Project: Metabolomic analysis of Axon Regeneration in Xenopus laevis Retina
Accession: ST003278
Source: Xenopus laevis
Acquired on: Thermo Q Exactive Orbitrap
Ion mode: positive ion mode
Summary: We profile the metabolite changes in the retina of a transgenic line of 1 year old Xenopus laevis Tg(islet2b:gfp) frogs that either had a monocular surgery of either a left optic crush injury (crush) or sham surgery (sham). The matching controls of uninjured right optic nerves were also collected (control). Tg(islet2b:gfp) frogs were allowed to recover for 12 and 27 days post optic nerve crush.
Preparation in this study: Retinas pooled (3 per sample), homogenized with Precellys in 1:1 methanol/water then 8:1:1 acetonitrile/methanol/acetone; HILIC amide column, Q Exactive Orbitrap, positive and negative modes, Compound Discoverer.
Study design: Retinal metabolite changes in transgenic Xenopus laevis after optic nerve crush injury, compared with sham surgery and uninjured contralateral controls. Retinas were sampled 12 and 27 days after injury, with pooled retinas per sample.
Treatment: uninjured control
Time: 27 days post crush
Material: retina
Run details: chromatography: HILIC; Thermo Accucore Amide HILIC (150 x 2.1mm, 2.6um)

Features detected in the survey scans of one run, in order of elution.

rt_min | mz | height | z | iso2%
0.36 | 638.4021 | 1.1e5 | - | -
0.36 | 358.3465 | 1.1e5 | - | -
0.36 | 268.2114 | 1.1e5 | - | -
0.36 | 669.4176 | 1.1e5 | - | -
0.36 | 286.3315 | 1.0e5 | - | -
0.36 | 303.1414 | 1.0e5 | - | -
0.36 | 403.1928 | 1.0e5 | - | -
0.36 | 157.1700 | 1.0e5 | - | -
0.36 | 570.4567 | 9.6e4 | - | -
0.36 | 212.2008 | 9.5e4 | - | -
0.36 | 703.3785 | 9.5e4 | - | -
0.36 | 252.1438 | 9.3e4 | - | -
0.36 | 525.2878 | 9.2e4 | - | -
0.46 | 284.2060 | 5.0e5 | - | -
0.46 | 106.0864 | 1.3e5 | - | -
0.46 | 115.1230 | 1.2e5 | - | -
0.48 | 102.0916 | 1.1e6 | - | -
0.50 | 789.3007 | 9.6e4 | - | -
0.52 | 432.2793 | 1.5e6 | 1 | -
0.52 | 620.4355 | 1.4e6 | 1 | 9
0.52 | 522.3181 | 1.4e6 | 1 | 34
0.52 | 261.1303 | 1.4e6 | - | -
0.52 | 132.1018 | 1.4e6 | - | -
0.52 | 69.0454 | 1.3e6 | - | -
0.52 | 328.2322 | 1.3e6 | 1 | -
0.52 | 277.1135 | 1.3e6 | 1 | -
0.52 | 118.1227 | 1.3e6 | - | -
0.52 | 654.3963 | 1.2e6 | 1 | 32
0.52 | 318.2784 | 1.2e6 | 1 | -
0.52 | 118.0863 | 1.2e6 | - | -
0.52 | 144.9819 | 1.2e6 | - | -
0.52 | 139.1228 | 1.1e6 | 1 | -
0.52 | 326.3773 | 1.1e6 | 1 | -
0.52 | 664.4615 | 1.1e6 | 1 | -
0.52 | 308.2424 | 1.1e6 | 1 | -
0.52 | 698.4226 | 1.0e6 | 1 | 30
0.52 | 102.1280 | 1.0e6 | 1 | -
0.52 | 478.2920 | 9.9e5 | 1 | 27
0.52 | 81.0452 | 9.6e5 | - | -
0.52 | 296.2941 | 9.5e5 | 1 | -
0.52 | 312.2890 | 9.2e5 | 1 | -
0.52 | 123.0791 | 9.1e5 | - | -
0.52 | 349.1824 | 9.1e5 | - | -
0.52 | 196.2056 | 9.0e5 | 1 | -
0.52 | 444.3310 | 8.2e5 | 1 | -
0.52 | 476.3055 | 8.2e5 | 1 | -
0.52 | 130.1589 | 8.1e5 | - | -
0.52 | 368.4242 | 8.0e5 | 1 | -
0.52 | 365.1564 | 7.9e5 | - | -
0.52 | 270.2786 | 7.8e5 | 1 | -
0.52 | 212.1488 | 7.8e5 | - | -
0.52 | 587.2735 | 7.7e5 | 1 | 33
0.52 | 708.4877 | 7.5e5 | 1 | -
0.52 | 313.1977 | 7.5e5 | 1 | -
0.52 | 409.1825 | 7.4e5 | 1 | -
0.52 | 553.3126 | 7.3e5 | 1 | -
0.52 | 296.2425 | 7.2e5 | - | -
0.52 | 314.3045 | 7.2e5 | 1 | -
0.52 | 331.2083 | 7.0e5 | - | -
0.52 | 116.1071 | 7.0e5 | - | -
0.52 | 336.2736 | 7.0e5 | 1 | -
0.52 | 182.1900 | 6.7e5 | - | -
0.52 | 153.1384 | 6.7e5 | - | -
0.52 | 597.3385 | 6.7e5 | 1 | -
0.52 | 348.3254 | 6.6e5 | 1 | 22
0.52 | 472.3622 | 6.5e5 | 1 | -
0.52 | 393.2086 | 6.4e5 | - | -
0.52 | 141.1384 | 6.4e5 | - | -
0.52 | 366.2913 | 6.3e5 | 1 | 27
0.52 | 313.3204 | 6.3e5 | 1 | -
0.52 | 428.3362 | 6.3e5 | - | -
0.52 | 493.3123 | 6.3e5 | 1 | -
0.52 | 631.2996 | 6.2e5 | 1 | 32
0.52 | 506.3232 | 6.2e5 | 1 | 23
0.52 | 520.3316 | 6.2e5 | 1 | -
0.52 | 115.1231 | 6.1e5 | - | -
0.52 | 208.1175 | 6.0e5 | - | -
0.52 | 251.1848 | 6.0e5 | - | -
0.52 | 146.9801 | 5.8e5 | - | -
0.52 | 195.1224 | 5.8e5 | - | -
0.52 | 371.0914 | 5.8e5 | 1 | -
0.52 | 675.3258 | 5.7e5 | 1 | 40
0.52 | 100.1124 | 5.5e5 | - | -
0.52 | 641.3648 | 5.5e5 | 1 | -
0.52 | 742.4487 | 5.4e5 | 1 | 18
0.52 | 203.1751 | 5.4e5 | - | -
0.52 | 215.1250 | 5.4e5 | - | -
0.52 | 242.2837 | 5.3e5 | - | -
0.52 | 543.2473 | 5.3e5 | 1 | 40
0.52 | 372.2583 | 5.3e5 | - | -
0.52 | 462.2970 | 5.3e5 | 1 | 20
0.52 | 527.2736 | 5.3e5 | 1 | 24
0.52 | 449.2862 | 5.1e5 | 1 | -
0.52 | 268.2112 | 4.9e5 | - | -
0.52 | 537.3388 | 4.8e5 | - | -
0.52 | 302.2836 | 4.7e5 | - | -
0.52 | 103.0950 | 4.7e5 | - | -
0.52 | 685.3908 | 4.7e5 | 1 | -
0.52 | 111.0918 | 4.6e5 | - | -
0.52 | 330.3146 | 4.6e5 | - | -
0.52 | 342.3360 | 4.5e5 | - | -
0.52 | 277.1044 | 4.5e5 | - | -
0.52 | 121.0163 | 4.5e5 | - | -
0.52 | 400.3048 | 4.5e5 | 1 | -
0.52 | 321.1303 | 4.5e5 | - | -
0.52 | 437.2346 | 4.4e5 | - | -
0.52 | 114.1278 | 4.4e5 | - | -
0.52 | 483.2473 | 4.2e5 | - | -
0.52 | 719.3520 | 4.2e5 | - | -
0.52 | 509.2863 | 4.2e5 | - | -
0.52 | 258.2786 | 4.2e5 | - | -
0.52 | 338.2600 | 4.2e5 | 1 | 55
0.52 | 312.3617 | 4.1e5 | - | -
0.52 | 160.1329 | 4.0e5 | - | -
0.52 | 91.0545 | 4.0e5 | - | -
0.52 | 453.2086 | 3.9e5 | - | -
0.52 | 119.1179 | 3.9e5 | - | -
0.52 | 102.0552 | 3.9e5 | - | -
0.52 | 571.2995 | 3.9e5 | - | -
0.52 | 254.2836 | 3.8e5 | - | -
0.52 | 516.3883 | 3.8e5 | 1 | -
0.52 | 285.2895 | 3.8e5 | - | -
0.52 | 786.4749 | 3.7e5 | 1 | -
0.52 | 250.2008 | 3.7e5 | - | -
0.52 | 581.3646 | 3.6e5 | 1 | -
0.52 | 752.5140 | 3.6e5 | 1 | -
0.52 | 270.3147 | 3.6e5 | - | -
0.52 | 272.2941 | 3.5e5 | - | -
0.52 | 228.2317 | 3.5e5 | - | -
0.52 | 155.1442 | 3.4e5 | - | -
0.52 | 497.2347 | 3.4e5 | - | -
0.52 | 158.1537 | 3.4e5 | - | -
0.52 | 71.0821 | 3.4e5 | - | -
0.52 | 387.0861 | 3.4e5 | - | -
0.52 | 374.3408 | 3.4e5 | 1 | -
0.52 | 132.0031 | 3.3e5 | - | -
0.52 | 495.0893 | 3.3e5 | - | -
0.52 | 416.2843 | 3.1e5 | - | -
0.52 | 434.2657 | 3.1e5 | - | -
0.52 | 97.0763 | 3.1e5 | - | -
0.52 | 615.3255 | 3.1e5 | - | -
0.52 | 222.1695 | 3.0e5 | - | -
0.52 | 255.1561 | 3.0e5 | - | -
0.52 | 763.3779 | 3.0e5 | - | -
0.52 | 271.2738 | 3.0e5 | - | -
0.52 | 405.0525 | 3.0e5 | - | -
0.52 | 127.1229 | 3.0e5 | - | -
0.52 | 108.0577 | 2.9e5 | - | -
0.52 | 280.2993 | 2.8e5 | - | -
0.52 | 499.2214 | 2.8e5 | - | -
0.52 | 172.1692 | 2.8e5 | - | -
0.52 | 277.0773 | 2.8e5 | - | -
0.52 | 117.1023 | 2.8e5 | - | -
0.52 | 233.0781 | 2.7e5 | - | -
0.52 | 165.1384 | 2.7e5 | - | -
0.52 | 299.3054 | 2.7e5 | - | -
0.52 | 550.3492 | 2.7e5 | 1 | -
0.52 | 121.9744 | 2.7e5 | - | -
0.52 | 391.1926 | 2.7e5 | - | -
0.52 | 564.3575 | 2.6e5 | - | -
0.52 | 560.4141 | 2.6e5 | - | -
0.52 | 239.1484 | 2.6e5 | - | -
0.52 | 481.2607 | 2.6e5 | - | -
0.52 | 183.1619 | 2.5e5 | - | -
0.52 | 625.3905 | 2.5e5 | - | -
0.52 | 347.1300 | 2.5e5 | - | -
0.52 | 81.9883 | 2.4e5 | - | -
0.52 | 326.2530 | 2.4e5 | - | -
0.52 | 186.1850 | 2.4e5 | - | -
0.52 | 200.2005 | 2.4e5 | - | -
0.52 | 94.0655 | 2.4e5 | - | -
0.52 | 328.3201 | 2.4e5 | - | -
0.52 | 405.2603 | 2.3e5 | - | -
0.52 | 155.1540 | 2.3e5 | - | -
0.52 | 541.2608 | 2.3e5 | - | -
0.52 | 90.0917 | 2.2e5 | - | -
0.52 | 126.1277 | 2.2e5 | - | -
0.52 | 280.1902 | 2.2e5 | - | -
0.52 | 796.5402 | 2.1e5 | - | -
0.52 | 101.1076 | 2.1e5 | - | -
0.52 | 342.1011 | 2.1e5 | - | -
0.52 | 354.2841 | 2.1e5 | - | -
0.52 | 75.0940 | 2.1e5 | - | -
0.52 | 173.0782 | 2.0e5 | - | -
0.52 | 659.3521 | 2.0e5 | - | -
0.52 | 322.1347 | 2.0e5 | - | -
0.52 | 479.0945 | 2.0e5 | - | -
0.52 | 122.0964 | 2.0e5 | - | -
0.52 | 291.2155 | 2.0e5 | - | -
0.52 | 460.3104 | 2.0e5 | - | -
0.52 | 439.2212 | 2.0e5 | - | -
0.52 | 285.2094 | 1.9e5 | - | -
0.52 | 608.3837 | 1.9e5 | - | -
0.52 | 807.4036 | 1.9e5 | - | -
0.52 | 773.4426 | 1.8e5 | - | -
0.52 | 283.1744 | 1.8e5 | - | -
0.52 | 144.1381 | 1.8e5 | - | -
0.52 | 334.2863 | 1.8e5 | - | -
0.52 | 214.2161 | 1.8e5 | - | -
0.52 | 129.1385 | 1.8e5 | - | -
0.52 | 511.0843 | 1.8e5 | - | -
0.52 | 116.1435 | 1.8e5 | - | -
0.52 | 97.0400 | 1.8e5 | - | -
0.52 | 703.3775 | 1.8e5 | - | -
0.52 | 179.0349 | 1.8e5 | - | -
0.52 | 242.2474 | 1.7e5 | - | -
0.52 | 594.3751 | 1.7e5 | - | -
0.52 | 289.1404 | 1.7e5 | - | -
0.52 | 71.0735 | 1.7e5 | - | -
0.52 | 162.0084 | 1.7e5 | - | -
0.52 | 465.2602 | 1.7e5 | - | -
0.52 | 389.2500 | 1.7e5 | - | -
0.52 | 230.2473 | 1.6e5 | - | -
0.52 | 669.4165 | 1.6e5 | - | -
0.52 | 183.1489 | 1.6e5 | - | -
0.52 | 550.6272 | 1.6e5 | - | -
0.52 | 128.1433 | 1.6e5 | - | -
0.52 | 340.3566 | 1.6e5 | - | -
0.52 | 403.1924 | 1.6e5 | - | -
0.52 | 108.0809 | 1.5e5 | - | -
0.52 | 82.0530 | 1.5e5 | - | -
0.52 | 148.0966 | 1.5e5 | - | -
0.52 | 91.0537 | 1.4e5 | - | -
0.52 | 110.0714 | 1.4e5 | - | -
0.52 | 99.0920 | 1.4e5 | - | -
0.52 | 100.0872 | 1.4e5 | - | -
0.52 | 425.2861 | 1.4e5 | - | -
0.52 | 322.2947 | 1.3e5 | - | -
0.52 | 188.1641 | 1.3e5 | - | -
0.52 | 468.3883 | 1.3e5 | - | -
0.52 | 278.2320 | 1.3e5 | - | -
0.52 | 590.4247 | 1.3e5 | - | -
0.52 | 525.2869 | 1.3e5 | - | -
0.52 | 316.2759 | 1.3e5 | - | -
0.52 | 141.1020 | 1.3e5 | - | -
0.52 | 140.0680 | 1.3e5 | - | -
0.52 | 85.0765 | 1.2e5 | - | -
0.52 | 212.2005 | 1.2e5 | - | -
0.52 | 202.1798 | 1.2e5 | - | -
0.52 | 438.3778 | 1.2e5 | - | -
0.52 | 482.4039 | 1.2e5 | - | -
0.52 | 789.3212 | 1.2e5 | - | -
0.52 | 418.2709 | 1.2e5 | - | -
0.52 | 376.3565 | 1.2e5 | - | -
0.52 | 604.4403 | 1.2e5 | - | -
0.52 | 130.1225 | 1.2e5 | - | -
0.52 | 362.3045 | 1.1e5 | - | -
0.52 | 210.1332 | 1.1e5 | - | -
0.52 | 342.2115 | 1.1e5 | - | -
0.52 | 286.3098 | 1.1e5 | - | -
0.52 | 340.3928 | 1.1e5 | - | -
0.52 | 200.2369 | 1.1e5 | - | -
0.52 | 119.0854 | 1.1e5 | - | -
0.52 | 394.3226 | 1.1e5 | - | -
0.52 | 209.2008 | 1.0e5 | - | -
0.52 | 295.0876 | 1.0e5 | - | -
0.52 | 557.1780 | 1.0e5 | - | -
0.52 | 556.4408 | 1.0e5 | - | -
0.52 | 638.4010 | 1.0e5 | - | -
0.52 | 226.9511 | 9.9e4 | - | -
0.52 | 874.5262 | 9.9e4 | - | -
0.52 | 190.1070 | 9.8e4 | - | -
0.52 | 526.4304 | 9.8e4 | - | -
0.52 | 364.3411 | 9.7e4 | - | -
0.52 | 602.2357 | 9.5e4 | - | -
0.52 | 840.5652 | 9.4e4 | - | -
0.52 | 504.3366 | 9.4e4 | - | -
0.57 | 284.3422 | 2.1e5 | - | -
0.57 | 116.1070 | 2.0e5 | - | -
0.59 | 79.9902 | 1.5e6 | - | -
0.59 | 217.1042 | 5.8e5 | - | -
0.59 | 261.1302 | 5.0e5 | - | -
0.59 | 597.3383 | 3.4e5 | 1 | -
0.59 | 132.1017 | 3.2e5 | - | -
0.59 | 284.3387 | 3.2e5 | - | -
0.59 | 553.3123 | 2.9e5 | - | -
0.59 | 331.2081 | 2.8e5 | - | -
0.59 | 631.2992 | 2.7e5 | - | -
0.59 | 279.0834 | 2.6e5 | - | -
0.59 | 270.2784 | 2.6e5 | - | -
0.59 | 587.2733 | 2.6e5 | - | -
0.59 | 203.1750 | 2.4e5 | - | -
0.59 | 168.1573 | 2.2e5 | - | -
0.59 | 409.1823 | 2.2e5 | - | -
0.59 | 641.3644 | 2.2e5 | - | -
0.59 | 121.0162 | 2.0e5 | - | -
0.59 | 675.3256 | 2.0e5 | - | -
0.59 | 321.1302 | 1.9e5 | - | -
0.59 | 264.0915 | 1.9e5 | - | -
0.59 | 330.3146 | 1.8e5 | - | -
0.59 | 537.3384 | 1.8e5 | - | -
0.59 | 453.2084 | 1.8e5 | - | -
0.59 | 449.2860 | 1.7e5 | - | -
0.59 | 74.0718 | 1.7e5 | - | -
0.59 | 146.9800 | 1.6e5 | - | -
0.59 | 685.3906 | 1.6e5 | - | -
0.59 | 155.1442 | 1.5e5 | - | -
0.59 | 347.3129 | 1.4e5 | - | -
0.59 | 342.3357 | 1.4e5 | - | -
0.59 | 254.2835 | 1.3e5 | - | -
0.59 | 465.2602 | 1.3e5 | - | -
0.59 | 581.3641 | 1.3e5 | - | -
0.59 | 589.2699 | 1.2e5 | - | -
0.59 | 763.3777 | 1.1e5 | - | -
0.59 | 108.0576 | 1.1e5 | - | -
0.59 | 388.3928 | 1.1e5 | - | -
0.59 | 511.0843 | 1.0e5 | - | -
0.59 | 625.3905 | 9.9e4 | - | -
0.59 | 499.2209 | 9.8e4 | - | -
0.73 | 308.0269 | 1.1e5 | - | -
0.78 | 167.1539 | 1.5e6 | 1 | -
0.78 | 318.2914 | 1.3e6 | 1 | 34
0.78 | 360.3614 | 1.2e6 | 1 | -
0.78 | 708.5097 | 1.1e6 | 1 | 11
0.78 | 344.2270 | 1.0e6 | - | -
0.78 | 300.2009 | 9.9e5 | 1 | -
0.78 | 282.3148 | 9.6e5 | 1 | -
0.78 | 337.1454 | 9.2e5 | 1 | -
0.78 | 88.1125 | 8.4e5 | - | -
0.78 | 125.1073 | 7.9e5 | - | -
0.78 | 87.0921 | 7.5e5 | - | -
0.78 | 81.0452 | 6.4e5 | - | -
0.78 | 240.1799 | 6.4e5 | - | -
0.78 | 256.1748 | 6.2e5 | 1 | -
0.78 | 346.3095 | 5.9e5 | 1 | -
0.78 | 233.2007 | 5.8e5 | 1 | -
0.78 | 273.1665 | 5.3e5 | 1 | -
0.78 | 736.5410 | 5.1e5 | 1 | -
0.78 | 123.0790 | 5.0e5 | - | -
0.78 | 228.2681 | 5.0e5 | 1 | -
0.78 | 118.1227 | 4.5e5 | - | -
0.78 | 318.2783 | 4.4e5 | 1 | -
0.78 | 212.1487 | 4.2e5 | - | -
0.78 | 217.1042 | 4.2e5 | - | -
0.78 | 144.9819 | 4.2e5 | - | -
0.78 | 444.3307 | 4.1e5 | - | -
0.78 | 118.0863 | 4.1e5 | - | -
0.78 | 328.2321 | 3.9e5 | - | -
0.78 | 95.0607 | 3.9e5 | - | -
0.78 | 69.0453 | 3.9e5 | - | -
0.78 | 296.2424 | 3.8e5 | - | -
0.78 | 139.1227 | 3.7e5 | - | -
0.78 | 268.2111 | 3.7e5 | - | -
0.78 | 478.2918 | 3.6e5 | 1 | -
0.78 | 277.1133 | 3.5e5 | - | -
0.78 | 261.1302 | 3.5e5 | - | -
0.78 | 348.3251 | 3.5e5 | 1 | 46
0.78 | 251.1846 | 3.5e5 | - | -
0.78 | 132.1017 | 3.2e5 | - | -
0.78 | 195.1223 | 3.1e5 | - | -
0.78 | 141.1383 | 3.0e5 | - | -
0.78 | 313.3204 | 2.9e5 | 1 | -
0.78 | 130.1589 | 2.9e5 | - | -
0.78 | 312.2888 | 2.8e5 | - | -
0.78 | 250.2007 | 2.8e5 | - | -
0.78 | 314.3044 | 2.7e5 | 1 | -
0.78 | 208.1175 | 2.7e5 | - | -
0.78 | 568.3410 | 2.6e5 | - | -
0.78 | 285.2894 | 2.3e5 | - | -
0.78 | 296.2940 | 2.3e5 | - | -
0.78 | 434.2657 | 2.3e5 | - | -
0.78 | 115.1230 | 2.3e5 | - | -
0.78 | 336.2734 | 2.2e5 | - | -
0.78 | 270.2784 | 2.2e5 | - | -
0.78 | 366.2912 | 2.2e5 | 1 | 43
0.78 | 553.3122 | 2.1e5 | - | -
0.78 | 428.3360 | 2.1e5 | - | -
0.78 | 444.3073 | 2.0e5 | - | -
0.78 | 524.3148 | 2.0e5 | 1 | -
0.78 | 277.0770 | 2.0e5 | - | -
0.78 | 116.1070 | 2.0e5 | - | -
0.78 | 400.3047 | 2.0e5 | 1 | -
0.78 | 655.3995 | 2.0e5 | - | -
0.78 | 313.1977 | 2.0e5 | - | -
0.78 | 299.3051 | 1.9e5 | - | -
0.78 | 153.1383 | 1.9e5 | - | -
0.78 | 82.0530 | 1.9e5 | - | -
0.78 | 215.1249 | 1.9e5 | - | -
0.78 | 146.9800 | 1.9e5 | - | -
0.78 | 338.2598 | 1.9e5 | - | -
0.78 | 387.0860 | 1.9e5 | 1 | -
0.78 | 368.4242 | 1.9e5 | - | -
0.78 | 523.3213 | 1.8e5 | - | -
0.78 | 506.3232 | 1.8e5 | 1 | -
0.78 | 114.1278 | 1.8e5 | - | -
0.78 | 564.3575 | 1.8e5 | 1 | -
0.78 | 700.4187 | 1.8e5 | - | -
0.78 | 239.1483 | 1.8e5 | - | -
0.78 | 462.2968 | 1.8e5 | - | -
0.78 | 271.2737 | 1.7e5 | - | -
0.78 | 222.1695 | 1.7e5 | - | -
0.78 | 354.1476 | 1.7e5 | - | -
0.78 | 631.2993 | 1.7e5 | - | -
0.78 | 71.0821 | 1.7e5 | - | -
0.78 | 258.2784 | 1.7e5 | - | -
0.78 | 374.3407 | 1.7e5 | - | -
0.78 | 321.1301 | 1.6e5 | - | -
0.78 | 331.2081 | 1.6e5 | - | -
0.78 | 242.2836 | 1.6e5 | - | -
0.78 | 97.0399 | 1.6e5 | - | -
